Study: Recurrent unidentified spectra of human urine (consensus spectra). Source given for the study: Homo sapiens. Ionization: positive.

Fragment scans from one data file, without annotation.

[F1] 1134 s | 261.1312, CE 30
strong (>30%): 261.1311

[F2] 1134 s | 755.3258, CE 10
strong (>30%): 642.2662
medium (5-30%): 149.1923 178.2243 183.9347 218.8318 222.8131 363.6963 443.0369 466.2339 485.1872 490.4890 514.8265 588.2266 624.7968 755.3217

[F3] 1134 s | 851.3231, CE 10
strong (>30%): 445.1389 499.2603 675.2903
medium (5-30%): 52.9871 170.9264 367.9664 404.7623 463.1140 463.1498 505.8557 511.7550 657.2827 714.6071 851.3193
weak (<5%): 57.0361

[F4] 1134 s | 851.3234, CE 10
strong (>30%): 445.1389 499.2579 675.2908
medium (5-30%): 463.1116 463.1492 851.3212
weak (<5%): 76.9199 95.8608 166.9091 180.9959 290.0749 294.1678 343.3541 345.0911 358.0058 374.7821 393.3225 456.8040 500.5019 533.5278 533.8029 548.9752 741.6461 773.4241

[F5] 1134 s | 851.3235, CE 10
strong (>30%): 445.1387 499.2586 675.2920
medium (5-30%): 102.9610 164.8132 216.0277 243.9189 265.8430 270.1969 309.8233 344.2077 358.7537 414.9118 420.4197 427.5052 461.1130 463.1117 463.1485 464.8808 523.3863 546.3933 576.7383 654.2379 754.6915 790.1967 806.8490 836.5132 851.3315

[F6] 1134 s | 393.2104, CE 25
strong (>30%): 393.2102
weak (<5%): 393.2977

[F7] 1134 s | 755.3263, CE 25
strong (>30%): 466.2345
medium (5-30%): 178.2277 341.1503 517.1815 642.2667

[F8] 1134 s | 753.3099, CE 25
strong (>30%): 577.2766
medium (5-30%): 178.2269 379.1284 452.1928 464.2183
weak (<5%): 74.0712 136.0938 142.1195 235.1520 267.9845 309.9458 405.4818 503.9432 518.5023 577.2237 621.4232 685.7100 686.6786 698.8095 714.0236 715.7587 734.3188

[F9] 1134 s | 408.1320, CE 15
strong (>30%): 185.0810 197.0809 293.1385 367.0689
medium (5-30%): 178.2245 197.1174 215.1280 232.0967 265.1220 328.1754 364.1911 367.0398 373.0942 385.0818
weak (<5%): 82.9165 88.1024 90.9547 114.0661 217.1483 232.1342 233.1161 243.2794 315.7251 344.3221 385.0497 403.9748 408.1357

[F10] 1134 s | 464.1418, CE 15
strong (>30%): 441.1261 459.1370
medium (5-30%): 253.1799 423.1147
weak (<5%): 93.0645 151.0986 162.0280 235.1571 235.1695 288.0752 288.1237 306.0865 349.0956 396.0676 408.0597 423.0199 446.1005 455.1428

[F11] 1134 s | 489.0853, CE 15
strong (>30%): 447.0629
medium (5-30%): 178.2282 367.1067 368.0663 386.0769 409.1280 429.0520 465.0722 466.0347 489.0861
weak (<5%): 60.0155 70.9699 192.0769 245.2972 262.0734 281.7128 313.1104 331.1430 409.0966 440.0008 448.0238

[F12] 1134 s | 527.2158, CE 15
strong (>30%): 527.2155
medium (5-30%): 283.0851 301.0959 463.0365
weak (<5%): 83.9433 85.9306 90.9726 125.9479 201.8433 204.2428 259.2276 311.0155 323.7534 324.9100 327.8539 351.2141 359.1137 372.0832

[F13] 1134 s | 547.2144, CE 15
strong (>30%): 293.1388
medium (5-30%): 178.2267 185.0812 197.0812 311.1484 371.0618 371.0805 371.1837 389.0876
weak (<5%): 50.9637 61.0397 86.9930 114.8533 307.6819 360.6912 389.0600 442.1317 443.0991 487.0934 502.8417 547.2205

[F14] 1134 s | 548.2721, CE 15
strong (>30%): 548.2712
weak (<5%): 65.9523 68.9367 89.0187 98.8820 129.0657 196.8431 233.0455 241.7958 256.9338 261.1159 273.9603 337.1614 361.2013 419.6955 445.9867 449.9268 477.6637

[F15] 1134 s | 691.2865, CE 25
strong (>30%): 287.1174 445.1392
medium (5-30%): 235.0663 269.1068 305.1281 329.1275 339.1136 367.3281 427.1291 442.7314 463.1508 497.2428 547.2579 651.5089
weak (<5%): 68.0771 103.8643 108.9689 138.1607 199.8236 216.0071 221.9655 337.7428

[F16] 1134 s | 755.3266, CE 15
strong (>30%): 642.2665
medium (5-30%): 466.2352
weak (<5%): 76.0485 78.0994 118.1367 142.0098 145.8103 160.9924 256.9266 259.1403 262.0127 262.9228 314.2766 447.4173 476.9414 510.9797 516.7772 626.4180 720.3259 740.2877

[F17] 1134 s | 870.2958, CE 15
strong (>30%): 464.1101
medium (5-30%): 446.0997 463.1118
weak (<5%): 102.8644 165.9702 199.1733 245.1059 307.3287 420.1209 493.8359 550.7173 583.6433 587.7700 636.9814 637.9474 723.8551 748.3224

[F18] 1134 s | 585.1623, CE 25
strong (>30%): 349.0963 367.1071 368.0722 525.1283
medium (5-30%): 367.0699 369.0648 385.1175 386.0769
weak (<5%): 54.9894 75.1024 182.7854 221.9637 228.0866 324.0771 515.0019 543.9222 558.7549

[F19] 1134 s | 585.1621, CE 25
strong (>30%): 349.0964 367.1071 368.0721
medium (5-30%): 111.9772 147.8762 191.8004 367.0694 367.4254 368.1840 369.0635 385.1187 426.2215 446.7062 525.1289 536.2599
weak (<5%): 78.1024 131.1470 178.2159 233.9216 374.8997 383.3610 404.1088 503.4910

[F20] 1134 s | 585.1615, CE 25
strong (>30%): 349.0960 367.1071
medium (5-30%): 367.0678 368.0721 385.1173 525.1302
weak (<5%): 82.9278 163.9724 192.2345 219.2256 219.9462 252.8516 317.0201 322.0659 345.8188 358.8047 367.1342 368.1139 369.0651 390.1236 538.3075 549.7928 573.1760 579.9732

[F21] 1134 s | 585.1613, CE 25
strong (>30%): 349.0966 367.1073
medium (5-30%): 275.1527 367.0683 368.0720 385.1184 390.4141
weak (<5%): 51.9031 57.0604 73.0985 92.0456 128.9562 255.0231 277.1243 283.7712 297.8896 336.6558 390.1247 408.7129 436.7857 446.8392 448.2547 530.3980 535.5297 564.3503 575.7637

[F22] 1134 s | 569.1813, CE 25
strong (>30%): 308.0594
medium (5-30%): 189.0549 262.0536 263.0374 280.0641 290.0487 393.1456
weak (<5%): 73.0402 84.0168 86.0966 100.1006 144.8124 187.0390 189.1943 195.0119 213.0222 295.6822 295.7607 366.2273 432.0795 439.9233 455.7072 456.0446 467.2231 468.5378 472.4627 513.3146 531.3807

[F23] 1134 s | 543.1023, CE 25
strong (>30%): 367.0694
medium (5-30%): 367.1151
weak (<5%): 287.1165 307.0477 321.0634 323.0796 367.1531 367.2104 445.1390

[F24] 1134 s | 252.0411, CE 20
strong (>30%): 208.0144 252.0406
medium (5-30%): 155.9749 163.9881 179.9830 181.9989 197.8869 200.9186 205.9987 210.9028 223.9038 226.9415 228.9127 228.9247 241.9152 250.0255
weak (<5%): 98.9684 137.9644 161.9722 178.2254 195.9092 196.0141 222.0300 226.0242 228.9617 229.0375 229.9213 246.9348

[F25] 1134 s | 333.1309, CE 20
strong (>30%): 333.1294
medium (5-30%): 273.1232
weak (<5%): 51.9494 59.0421 117.9030 179.0336 207.0642 213.8699 219.0608 250.8664 255.1120 266.0864 268.9098 269.9083 286.8815 287.8811 294.9878 295.0059 307.1120 309.8990 314.9859 315.1320 315.1942 318.1069

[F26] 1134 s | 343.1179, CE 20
strong (>30%): 283.0851 301.0958 302.0559
medium (5-30%): 212.1111 283.1068 325.1797
weak (<5%): 86.0963 87.0996 178.0859 178.2272 211.1078 241.0748 242.0347 279.1560 299.1640 301.0562 301.1176 315.1334

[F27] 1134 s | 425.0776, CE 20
strong (>30%): 249.1107 249.1472 275.0597 291.0546 293.0698 309.0646 317.0707 319.0494 337.0598
medium (5-30%): 52.0644 90.0063 117.9659 186.9918 214.9868 232.9972 243.0129 246.9581 260.9926 263.0596 267.0556 281.0715 299.0604 337.1328 346.6606 365.1282 397.0820 404.8995 425.0775

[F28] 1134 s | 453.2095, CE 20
strong (>30%): 453.2097
weak (<5%): 55.9092 72.0453 96.9536 108.0119 118.9115 139.8948 159.1115 205.1157 231.2467 277.1419 277.1790 298.0945 304.8976 359.9093

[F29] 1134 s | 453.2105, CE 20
strong (>30%): 453.2103
medium (5-30%): 277.1423
weak (<5%): 57.9640 66.0504 108.9179 116.9931 137.8398 142.0149 178.2293 197.8100 209.8649 228.7646 236.1217 263.9337 275.0906 277.0954 277.1780 301.6927 308.1769 332.3638 399.1680 409.7620 420.1747

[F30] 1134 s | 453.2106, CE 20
strong (>30%): 453.2099
medium (5-30%): 277.1410
weak (<5%): 179.8821 277.1781 299.9588 325.1516 341.0548 353.1070 367.7411 409.0600
